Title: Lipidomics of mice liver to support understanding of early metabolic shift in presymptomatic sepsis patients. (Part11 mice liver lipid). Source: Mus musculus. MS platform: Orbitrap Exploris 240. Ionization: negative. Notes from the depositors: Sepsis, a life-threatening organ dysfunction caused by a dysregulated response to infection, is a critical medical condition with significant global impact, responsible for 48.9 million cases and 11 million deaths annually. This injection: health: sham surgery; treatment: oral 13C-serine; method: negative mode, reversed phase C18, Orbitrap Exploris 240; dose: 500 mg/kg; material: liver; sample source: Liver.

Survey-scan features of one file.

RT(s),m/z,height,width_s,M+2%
819,945.200,2.3e5,4,-
819,1211.155,1.2e5,4,-
820,657.512,1.7e5,3,-
820,1182.197,1.7e5,3,-
820,1185.185,1.6e5,3,-
820,299.002,3.2e5,16,-
820,1292.169,2.1e5,8,31
820,1213.161,1.9e5,7,-
820,729.473,1.8e5,3,-
820,860.637,1.1e5,5,-
820,1240.171,9.2e4,3,-
821,1161.229,6.3e5,5,-
821,1160.238,5.1e5,4,-
821,1159.238,4.2e5,4,-
821,1228.224,2.4e5,4,-
821,1227.222,1.9e5,5,-
821,608.331,1.0e5,14,-
822,493.242,4.1e5,16,-
822,346.018,2.1e5,15,-
822,780.591,1.9e5,4,-
822,249.978,1.5e5,16,-
822,1277.101,6.2e5,6,-
822,210.950,3.8e5,16,-
822,751.515,2.6e5,3,-
822,756.354,1.7e5,4,-
822,343.995,1.5e5,16,-
822,1269.226,1.5e5,15,-
822,235.926,1.4e5,16,-
822,1370.153,1.4e5,14,-
822,754.356,1.4e5,3,-
822,799.496,1.2e5,3,-
822,1324.109,1.1e5,3,-
822,1099.270,9.1e4,9,-
823,755.489,4.5e5,5,13
823,491.359,3.5e5,20,-
823,682.531,2.2e5,4,-
823,673.500,1.3e5,3,-
823,764.385,1.1e5,3,-
823,700.517,9.7e4,7,-
823,766.383,8.9e4,3,-
824,1205.061,2.4e5,5,-
824,1010.131,2.2e5,4,-
824,421.226,1.1e5,10,-
824,733.543,9.4e4,3,-
824,1065.223,5.5e5,3,82
824,1253.066,1.7e5,3,-
824,1295.111,1.2e5,4,-
824,1251.066,1.1e5,4,-
824,1013.128,8.9e4,6,-
825,1266.230,2.8e5,14,-
825,1073.168,1.9e5,4,-
825,1163.211,1.8e5,4,-
825,1327.195,1.4e5,14,-
825,1427.118,1.1e5,12,-
826,964.210,4.4e5,4,-
826,576.863,2.3e5,41,-
826,372.901,2.2e5,27,-
826,294.953,1.5e5,15,-
826,232.915,1.4e5,15,-
826,1303.215,1.2e5,8,-
826,1338.065,1.2e5,5,99
826,1381.219,1.1e5,10,-
826,1393.289,1.1e5,9,-
826,638.833,9.3e4,15,-
826,709.543,6.0e5,4,-
826,861.184,4.5e5,4,83
826,521.082,4.1e5,4,26
826,977.232,3.6e5,4,68
826,1145.094,3.4e5,10,-
826,661.109,2.1e5,4,-
826,1255.113,1.9e5,3,49
826,1193.098,1.9e5,5,-
826,708.545,1.6e5,4,-
826,780.372,1.6e5,3,-
826,1191.098,1.4e5,5,-
826,1254.113,1.2e5,4,-
826,1085.215,1.1e5,5,96
826,265.951,9.6e4,8,-
826,1101.268,9.6e4,9,-
826,371.901,9.1e4,9,-
826,699.514,8.6e4,5,-
827,781.504,3.4e5,5,-
827,1264.141,3.1e5,13,73
827,877.125,2.8e5,4,59
827,368.889,2.6e5,16,-
827,1428.119,2.1e5,6,85
827,442.894,1.3e5,12,-
827,782.370,1.3e5,5,-
827,259.934,1.2e5,15,-
827,787.073,1.1e5,5,-
827,566.835,1.0e5,12,-
827,598.854,1.0e5,12,-
828,1155.188,4.5e5,15,-
828,1040.215,4.1e5,5,55
828,1039.215,3.8e5,6,-
828,1431.117,1.4e5,12,-
828,248.900,1.1e5,16,-
828,777.530,1.1e5,8,-
828,756.590,1.1e5,4,-
828,1181.203,9.4e4,4,-
